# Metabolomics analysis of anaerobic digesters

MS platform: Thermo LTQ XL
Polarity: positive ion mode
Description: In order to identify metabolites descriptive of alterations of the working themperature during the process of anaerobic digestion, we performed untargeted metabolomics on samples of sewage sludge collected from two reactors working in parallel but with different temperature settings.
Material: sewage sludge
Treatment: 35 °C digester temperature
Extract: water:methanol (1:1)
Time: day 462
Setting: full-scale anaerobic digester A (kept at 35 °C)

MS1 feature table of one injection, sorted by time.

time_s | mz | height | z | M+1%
903 | 286.106 | 1.7e4 | - | -
903 | 256.945 | 9.8e3 | - | -
903 | 194.800 | 9.7e3 | - | -
904 | 74.096 | 2.7e5 | - | -
904 | 193.143 | 1.4e4 | - | -
904 | 100.112 | 1.0e4 | - | -
904 | 435.251 | 9.7e3 | - | -
904 | 60.057 | 8.7e3 | - | -
905 | 98.975 | 3.7e4 | - | -
905 | 158.985 | 2.4e4 | - | -
905 | 294.929 | 2.1e4 | - | -
905 | 200.032 | 1.3e4 | - | -
905 | 96.921 | 7.6e3 | - | -
906 | 114.091 | 1.2e4 | - | -
907 | 286.120 | 2.4e4 | - | -
907 | 479.277 | 1.1e4 | - | -
909 | 177.007 | 1.6e4 | - | -
909 | 222.026 | 1.2e4 | - | -
909 | 77.004 | 8.8e3 | - | -
909 | 83.060 | 8.5e3 | - | -
910 | 268.097 | 3.2e4 | - | -
910 | 192.544 | 2.7e4 | - | -
910 | 325.072 | 2.4e4 | - | -
910 | 163.132 | 1.3e4 | - | -
910 | 98.965 | 1.0e4 | - | -
910 | 204.995 | 8.0e3 | - | -
911 | 101.071 | 3.6e4 | - | -
911 | 219.037 | 2.6e4 | - | -
911 | 269.100 | 1.0e4 | - | -
912 | 256.948 | 1.3e4 | - | -
912 | 102.034 | 1.2e4 | - | -
912 | 463.303 | 1.2e4 | - | -
913 | 158.012 | 2.6e5 | - | -
913 | 200.042 | 1.8e4 | - | -
913 | 391.284 | 1.4e4 | - | -
914 | 166.106 | 2.8e5 | - | -
914 | 182.031 | 2.8e4 | - | -
914 | 288.117 | 1.6e4 | - | -
914 | 176.139 | 1.2e4 | - | -
914 | 141.113 | 1.0e4 | - | -
915 | 572.941 | 1.2e4 | - | -
915 | 243.287 | 1.1e4 | - | -
916 | 200.018 | 4.2e4 | - | -
917 | 171.149 | 7.0e4 | - | -
917 | 324.061 | 1.4e4 | - | -
917 | 256.956 | 1.2e4 | - | -
917 | 158.002 | 8.4e3 | - | -
917 | 81.988 | 3.3e4 | - | -
917 | 139.999 | 9.0e3 | - | -
917 | 435.250 | 8.4e3 | - | -
918 | 184.045 | 5.6e4 | - | -
918 | 164.104 | 5.4e4 | - | -
918 | 326.067 | 2.5e4 | - | -
918 | 279.159 | 2.4e4 | - | -
919 | 74.096 | 2.7e5 | - | -
919 | 163.133 | 1.3e4 | - | -
919 | 221.022 | 1.2e4 | - | -
919 | 267.172 | 9.3e3 | - | -
920 | 218.974 | 9.6e3 | - | -
920 | 82.026 | 8.1e3 | - | -
922 | 325.073 | 2.8e4 | - | -
923 | 158.986 | 3.0e4 | - | -
923 | 164.171 | 2.4e4 | - | -
923 | 449.216 | 1.9e4 | - | -
923 | 104.107 | 1.5e4 | - | -
923 | 310.092 | 1.3e4 | - | -
923 | 289.113 | 1.2e4 | - | -
923 | 217.104 | 9.3e3 | - | -
924 | 98.975 | 2.1e4 | - | -
924 | 141.113 | 8.7e3 | - | -
924 | 75.099 | 7.8e3 | - | -
925 | 193.143 | 1.4e4 | - | -
925 | 195.122 | 7.6e3 | - | -
925 | 89.071 | 1.0e4 | - | -
925 | 60.057 | 7.9e3 | - | -
926 | 164.106 | 9.1e4 | - | -
926 | 164.104 | 3.5e4 | - | -
926 | 200.019 | 2.9e4 | - | -
926 | 124.086 | 2.8e4 | - | -
926 | 112.895 | 1.3e4 | - | -
926 | 435.251 | 9.6e3 | - | -
926 | 139.988 | 7.8e3 | - | -
927 | 199.039 | 2.3e5 | - | -
927 | 81.988 | 4.0e4 | - | -
927 | 146.093 | 3.6e4 | - | -
927 | 164.117 | 2.1e4 | - | -
927 | 354.907 | 1.8e4 | - | -
927 | 255.939 | 1.5e4 | - | -
927 | 305.087 | 1.5e4 | - | -
927 | 138.938 | 1.4e4 | - | -
927 | 256.945 | 1.2e4 | - | -
927 | 201.020 | 8.4e3 | - | -
928 | 74.096 | 2.8e5 | - | -
928 | 158.012 | 2.3e5 | - | -
928 | 146.094 | 2.0e4 | - | -
928 | 268.103 | 1.6e4 | - | -
928 | 254.939 | 9.7e3 | - | -
928 | 208.557 | 8.7e3 | - | -
928 | 259.060 | 8.3e3 | - | -
929 | 192.141 | 1.0e5 | - | -
929 | 325.073 | 2.5e4 | - | -
929 | 268.102 | 2.1e4 | - | -
929 | 255.955 | 8.9e3 | - | -
930 | 100.112 | 9.4e3 | - | -
931 | 158.996 | 3.6e5 | - | -
931 | 222.005 | 2.9e4 | - | -
931 | 104.992 | 2.4e4 | - | -
931 | 277.477 | 2.2e4 | - | -
931 | 286.121 | 1.9e4 | - | -
931 | 256.953 | 1.9e4 | - | -
931 | 358.368 | 1.7e4 | - | -
931 | 185.021 | 1.2e4 | - | -
931 | 139.992 | 1.2e4 | - | -
931 | 414.321 | 1.0e4 | - | -
931 | 572.942 | 9.7e3 | - | -
931 | 83.060 | 9.5e3 | - | -
931 | 222.026 | 9.4e3 | - | -
932 | 98.975 | 2.6e4 | - | -
932 | 213.934 | 1.0e4 | - | -
933 | 183.548 | 9.6e3 | - | -
933 | 164.080 | 2.1e4 | - | -
933 | 479.276 | 9.9e3 | - | -
933 | 316.960 | 9.3e3 | - | -
933 | 199.982 | 9.0e3 | - | -
934 | 286.108 | 1.7e4 | - | -
934 | 166.116 | 1.4e4 | - | -
934 | 164.095 | 1.4e4 | - | -
934 | 164.122 | 1.3e4 | - | -
934 | 193.143 | 1.1e4 | - | -
934 | 320.523 | 9.8e3 | - | -
934 | 270.094 | 9.7e3 | - | -
934 | 82.026 | 8.6e3 | - | -
934 | 301.983 | 7.9e3 | - | -
935 | 131.162 | 3.1e4 | - | -
935 | 101.071 | 3.0e4 | - | -
935 | 105.042 | 1.9e4 | - | -
935 | 256.956 | 8.2e3 | - | -
936 | 164.107 | 1.2e5 | - | -
936 | 200.027 | 3.6e4 | - | -
936 | 286.120 | 2.4e4 | - | -
937 | 217.105 | 8.1e3 | - | -
938 | 74.096 | 3.1e5 | - | -
938 | 158.012 | 2.0e5 | - | -
938 | 370.295 | 8.6e3 | - | -
939 | 286.106 | 2.2e4 | - | -
939 | 200.014 | 1.3e4 | - | -
939 | 83.060 | 9.4e3 | - | -
939 | 109.075 | 8.2e3 | - | -
939 | 200.105 | 7.9e3 | - | -
940 | 98.965 | 9.1e3 | - | -
941 | 96.921 | 1.0e4 | - | -
941 | 81.520 | 1.5e4 | - | -
941 | 200.031 | 1.3e4 | - | -
941 | 254.938 | 9.3e3 | - | -
942 | 241.528 | 2.3e4 | - | -
942 | 282.013 | 1.0e4 | - | -
942 | 261.131 | 9.8e3 | - | -
942 | 139.991 | 9.0e3 | - | -
943 | 202.019 | 1.6e4 | - | -
943 | 288.116 | 1.4e4 | - | -
943 | 89.071 | 1.1e4 | - | -
943 | 289.113 | 9.9e3 | - | -
944 | 87.091 | 4.4e4 | - | -
944 | 158.985 | 2.0e4 | - | -
944 | 267.172 | 1.3e4 | - | -
944 | 309.098 | 1.2e4 | - | -
944 | 150.094 | 1.2e4 | - | -
944 | 66.150 | 1.1e4 | - | -
944 | 463.302 | 1.0e4 | - | -
944 | 239.106 | 1.0e4 | - | -
944 | 160.515 | 8.6e3 | - | -
945 | 99.091 | 1.7e4 | - | -
945 | 237.979 | 1.5e4 | - | -
945 | 80.993 | 1.0e4 | - | -
946 | 164.106 | 9.7e4 | - | -
946 | 222.152 | 8.7e3 | - | -
946 | 435.250 | 8.5e3 | - | -
948 | 286.107 | 1.7e4 | - | -
948 | 90.525 | 1.6e4 | - | -
948 | 118.086 | 1.3e4 | - | -
949 | 196.918 | 1.6e4 | - | -
949 | 124.087 | 2.3e4 | - | -
949 | 286.122 | 1.3e4 | - | -
949 | 75.099 | 1.0e4 | - | -
950 | 158.996 | 2.8e5 | - | -
950 | 288.117 | 1.5e4 | - | -
950 | 163.132 | 1.2e4 | - | -
951 | 98.975 | 2.2e4 | - | -
951 | 177.006 | 1.1e4 | - | -
951 | 309.097 | 1.1e4 | - | -
951 | 243.287 | 1.0e4 | - | -
952 | 256.939 | 5.8e4 | - | -
952 | 101.071 | 3.4e4 | - | -
952 | 326.067 | 2.1e4 | - | -
952 | 164.125 | 1.2e4 | - | -
952 | 463.302 | 1.0e4 | - | -
952 | 191.022 | 9.6e3 | - | -
952 | 316.960 | 8.2e3 | - | -
953 | 158.985 | 1.7e4 | - | -
953 | 164.139 | 1.5e4 | - | -
954 | 297.965 | 2.6e4 | - | -
954 | 158.986 | 1.7e4 | - | -
954 | 167.964 | 9.8e3 | - | -
954 | 83.060 | 8.6e3 | - | -
955 | 164.106 | 6.7e4 | - | -
955 | 193.142 | 1.2e4 | - | -
955 | 200.013 | 1.2e4 | - | -
955 | 200.031 | 1.0e4 | - | -
955 | 572.942 | 9.5e3 | - | -
955 | 202.056 | 9.3e3 | - | -
955 | 213.934 | 9.2e3 | - | -
956 | 104.992 | 1.8e4 | - | -
956 | 141.113 | 8.6e3 | - | -
957 | 98.975 | 1.7e4 | - | -
957 | 112.895 | 1.5e4 | - | -
957 | 268.099 | 1.5e4 | - | -
957 | 358.368 | 1.1e4 | - | -
957 | 139.987 | 7.8e3 | - | -
957 | 157.974 | 1.3e4 | - | -
957 | 164.140 | 1.2e4 | - | -
957 | 324.061 | 1.1e4 | - | -
958 | 77.071 | 1.9e4 | - | -
958 | 195.122 | 1.1e4 | - | -
958 | 158.986 | 9.1e3 | - | -
959 | 114.091 | 3.3e4 | - | -
959 | 175.001 | 9.2e3 | - | -
959 | 164.133 | 9.1e3 | - | -
959 | 135.101 | 8.6e3 | - | -
959 | 158.001 | 8.2e3 | - | -
960 | 59.059 | 2.4e4 | - | -
960 | 309.098 | 1.3e4 | - | -
960 | 356.472 | 1.3e4 | - | -
960 | 164.096 | 1.2e4 | - | -
960 | 172.152 | 7.9e3 | - | -
961 | 168.122 | 1.4e4 | - | -
961 | 223.010 | 1.0e4 | - | -
962 | 325.072 | 2.0e4 | - | -
963 | 200.028 | 1.9e4 | - | -
963 | 124.087 | 1.8e4 | - | -
963 | 316.959 | 1.2e4 | - | -
964 | 178.125 | 3.4e4 | - | -
965 | 74.096 | 3.4e5 | - | -
965 | 267.172 | 9.3e3 | - | -
965 | 325.072 | 2.6e4 | - | -
965 | 166.113 | 2.0e4 | - | -
965 | 286.106 | 1.8e4 | - | -
965 | 185.021 | 1.0e4 | - | -
965 | 191.022 | 8.8e3 | - | -
965 | 309.098 | 8.7e3 | - | -
965 | 306.264 | 8.0e3 | - | -
965 | 243.287 | 8.0e3 | - | -
966 | 120.966 | 3.9e4 | - | -
966 | 59.047 | 8.1e3 | - | -
966 | 458.347 | 7.8e3 | - | -
968 | 87.091 | 1.0e5 | - | -
968 | 204.994 | 1.8e4 | - | -
968 | 206.991 | 1.5e4 | - | -
968 | 208.990 | 1.2e4 | - | -
968 | 202.019 | 1.2e4 | - | -
968 | 66.150 | 1.1e4 | - | -
968 | 414.321 | 9.1e3 | - | -
969 | 100.112 | 9.6e3 | - | -
969 | 213.934 | 8.2e3 | - | -
969 | 222.026 | 7.9e3 | - | -
970 | 200.019 | 3.2e4 | - | -
970 | 138.938 | 1.2e4 | - | -
970 | 316.960 | 1.1e4 | - | -
970 | 289.112 | 1.0e4 | - | -
970 | 255.954 | 7.7e3 | - | -
971 | 101.071 | 3.2e4 | - | -
972 | 118.086 | 1.4e4 | - | -
972 | 239.106 | 1.3e4 | - | -
972 | 60.045 | 1.3e4 | - | -
972 | 158.153 | 1.2e4 | - | -
972 | 90.525 | 1.2e4 | - | -
972 | 82.970 | 9.1e3 | - | -
972 | 172.152 | 8.6e3 | - | -
973 | 165.115 | 1.9e4 | - | -
973 | 164.140 | 1.7e4 | - | -
973 | 183.061 | 1.5e4 | - | -
973 | 286.106 | 1.6e4 | - | -
974 | 198.950 | 1.3e4 | - | -
974 | 200.014 | 1.3e4 | - | -
974 | 358.368 | 8.6e3 | - | -
975 | 114.091 | 2.5e4 | - | -
975 | 325.073 | 2.3e4 | - | -
975 | 200.029 | 1.1e4 | - | -
976 | 419.277 | 2.1e4 | - | -
976 | 149.117 | 1.2e4 | - | -
976 | 135.101 | 9.3e3 | - | -
977 | 74.096 | 3.0e5 | - | -
977 | 201.026 | 9.1e4 | - | -
977 | 268.097 | 3.2e4 | - | -
977 | 200.032 | 1.1e4 | - | -
977 | 177.007 | 9.3e3 | - | -
977 | 175.001 | 8.8e3 | - | -
978 | 81.988 | 4.7e4 | - | -
979 | 104.992 | 1.4e4 | - | -
980 | 164.107 | 1.1e5 | - | -
980 | 262.981 | 8.0e3 | - | -
981 | 166.116 | 1.2e4 | - | -
982 | 158.996 | 2.6e5 | 1 | 3
982 | 98.975 | 2.5e4 | - | -
982 | 449.217 | 1.2e4 | - | -
982 | 167.964 | 1.1e4 | - | -
982 | 286.107 | 2.1e4 | - | -
982 | 370.295 | 9.7e3 | - | -
983 | 204.995 | 2.4e4 | - | -
983 | 146.093 | 1.9e4 | - | -
983 | 141.113 | 1.1e4 | - | -
983 | 414.321 | 9.9e3 | - | -
984 | 391.284 | 1.4e4 | - | -
984 | 176.139 | 1.3e4 | - | -
984 | 419.277 | 1.2e4 | - | -
985 | 268.097 | 2.2e4 | - | -
985 | 286.099 | 8.9e3 | - | -
986 | 325.072 | 2.1e4 | - | -
986 | 289.113 | 1.4e4 | - | -
987 | 164.122 | 1.8e4 | - | -
987 | 99.091 | 1.4e4 | - | -
987 | 208.990 | 9.2e3 | - | -
988 | 74.096 | 2.8e5 | - | -
989 | 165.109 | 3.5e5 | - | -
989 | 256.952 | 1.5e4 | - | -
989 | 199.180 | 1.5e4 | - | -
989 | 155.154 | 9.9e3 | - | -
989 | 193.143 | 9.0e3 | - | -
990 | 81.987 | 2.7e4 | - | -
990 | 151.096 | 1.7e4 | - | -
990 | 90.526 | 1.4e4 | - | -
990 | 479.276 | 1.4e4 | - | -
990 | 254.938 | 1.2e4 | - | -
990 | 286.107 | 1.6e4 | - | -
990 | 303.068 | 1.0e4 | - | -
990 | 158.153 | 8.8e3 | - | -
992 | 325.073 | 2.5e4 | - | -
992 | 241.528 | 2.2e4 | - | -
992 | 158.985 | 1.8e4 | - | -
992 | 357.989 | 9.6e3 | - | -
992 | 286.129 | 9.4e3 | - | -
992 | 298.994 | 7.6e3 | - | -
993 | 207.159 | 1.6e4 | - | -
993 | 112.895 | 1.4e4 | - | -
993 | 223.005 | 9.7e3 | - | -
993 | 79.990 | 9.4e3 | - | -
993 | 141.113 | 8.8e3 | - | -
993 | 356.472 | 8.2e3 | - | -
994 | 286.124 | 1.5e4 | - | -
994 | 309.098 | 1.4e4 | - | -
994 | 273.167 | 9.2e3 | - | -
994 | 109.076 | 8.0e3 | - | -
995 | 474.974 | 1.0e4 | - | -
995 | 262.041 | 1.0e4 | - | -
996 | 164.106 | 6.4e4 | - | -
996 | 131.162 | 1.8e4 | - | -
996 | 164.091 | 9.3e3 | - | -
996 | 324.061 | 9.1e3 | - | -
997 | 191.022 | 8.5e3 | - | -
997 | 256.946 | 8.1e3 | - | -
998 | 146.980 | 2.3e4 | - | -
998 | 130.491 | 9.8e3 | - | -
998 | 135.101 | 8.5e3 | - | -
998 | 358.012 | 1.2e4 | - | -
998 | 306.263 | 1.2e4 | - | -
998 | 80.993 | 8.7e3 | - | -
998 | 192.544 | 8.0e3 | - | -
998 | 166.116 | 7.9e3 | - | -
999 | 172.152 | 7.8e3 | - | -
1000 | 88.075 | 2.2e5 | - | -
1000 | 83.060 | 7.7e3 | - | -
1001 | 98.975 | 1.9e4 | - | -
1002 | 200.019 | 2.2e4 | - | -
1002 | 286.107 | 2.1e4 | - | -
1002 | 164.089 | 8.4e3 | - | -
1003 | 158.996 | 2.0e5 | - | -
1003 | 268.103 | 1.5e4 | - | -
1003 | 463.302 | 1.2e4 | - | -
1003 | 316.960 | 8.9e3 | - | -
1004 | 74.096 | 2.9e5 | 1 | 2
1004 | 200.042 | 1.1e4 | - | -
1005 | 88.075 | 2.0e5 | - | -
1005 | 149.117 | 8.6e3 | - | -
1005 | 138.938 | 7.9e3 | - | -
1006 | 146.094 | 2.8e4 | - | -
1006 | 105.042 | 1.7e4 | - | -
1006 | 288.117 | 1.4e4 | - | -
1006 | 139.991 | 1.3e4 | - | -
1006 | 130.058 | 1.2e4 | - | -
1006 | 183.061 | 1.1e4 | - | -
1006 | 59.062 | 1.0e4 | - | -
1006 | 523.302 | 1.0e4 | - | -
1006 | 77.004 | 8.8e3 | - | -
1006 | 302.305 | 8.2e3 | - | -
1007 | 98.975 | 2.2e4 | - | -
1007 | 298.994 | 9.7e3 | - | -
1007 | 358.368 | 9.4e3 | - | -
1008 | 158.996 | 1.7e5 | - | -
1008 | 141.113 | 7.7e3 | - | -
1010 | 200.014 | 1.1e4 | - | -
1010 | 109.076 | 8.9e3 | - | -
